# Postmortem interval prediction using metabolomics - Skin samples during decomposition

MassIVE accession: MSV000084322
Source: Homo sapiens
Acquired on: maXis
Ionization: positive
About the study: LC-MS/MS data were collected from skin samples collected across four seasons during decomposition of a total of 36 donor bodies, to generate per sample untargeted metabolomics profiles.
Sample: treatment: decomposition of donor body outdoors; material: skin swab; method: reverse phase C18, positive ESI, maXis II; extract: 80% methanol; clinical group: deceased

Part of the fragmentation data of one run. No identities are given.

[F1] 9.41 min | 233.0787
{"moz": [163.1082,233.0778],
 "rel": [12,100]}

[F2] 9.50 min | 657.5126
{"moz": [115.0704,117.0794,207.2085,245.1070,275.2682,279.2383,280.2263,293.1854,297.2783,311.1877,323.1613,323.1870,325.3033,335.2269,337.2361,339.2565,339.3000,340.2656,341.2090,464.3045,471.4001,484.3614,535.4272,543.3982,654.4054,655.4619,655.4933,657.5070],
 "rel": [2,2,3,3,4,2,3,3,3,2,3,2,3,2,3,4,2,2,2,3,2,3,3,3,3,6,6,100]}

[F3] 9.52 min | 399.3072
{"moz": [221.1136,227.1596,277.0244,326.0653,397.2374,397.3427,399.3036],
 "rel": [7,11,3,4,6,7,100]}

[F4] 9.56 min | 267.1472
{"moz": [141.0930,149.1389,159.0160,205.1916,251.1863,264.8020,265.1506],
 "rel": [79,100,49,56,69,29,35]}

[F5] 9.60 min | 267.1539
{"moz": [93.0612,202.1197,251.1613,267.1542],
 "rel": [8,10,10,100]}

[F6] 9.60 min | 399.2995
{"moz": [101.0557,241.1904,346.7699,366.3123,382.2715,397.2964,397.3619,399.3025],
 "rel": [11,9,3,5,5,7,12,100]}

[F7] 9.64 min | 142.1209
{"moz": [95.4972,107.0814,142.1202],
 "rel": [5,21,100]}

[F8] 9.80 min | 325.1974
{"moz": [99.0822,136.9143,151.1022,158.1548,169.1126,304.0401,305.2458,306.1659,321.2681,323.1676,323.2935,325.1978],
 "rel": [6,2,4,2,3,1,3,5,4,5,13,100]}

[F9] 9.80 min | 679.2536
{"moz": [115.0770,139.1051,213.1495,251.1451,255.2353,259.2000,336.1860,337.1034,338.1006,339.1125,365.0244,365.1372,366.1379,417.3142,445.1921,447.3651,676.5171,676.5648,677.5338],
 "rel": [2,2,3,3,3,2,2,38,9,7,2,100,23,2,2,2,2,3,7]}

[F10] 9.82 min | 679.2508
{"moz": [111.0605,175.1353,177.1649,189.0491,210.0991,247.1330,327.0818,336.9943,337.1045,337.9914,338.1074,364.3275,364.9847,365.0339,365.1347,366.0873,366.1373,367.1601,641.4908,677.5587],
 "rel": [2,2,2,2,4,2,2,3,47,2,15,3,2,4,100,4,21,5,2,2]}

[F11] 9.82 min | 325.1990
{"moz": [175.1131,215.8869,233.1869,265.0626,269.0800,269.1366,323.1889,323.2950,325.1944],
 "rel": [6,10,7,3,6,5,6,13,100]}

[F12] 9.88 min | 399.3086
{"moz": [203.0975,233.0770,271.0215,283.0771,337.1122,338.1127,363.2553,383.2567,396.9030,397.0251,397.2309,397.2839,397.3075,399.3091],
 "rel": [10,9,8,13,7,6,10,4,3,6,7,10,11,100]}
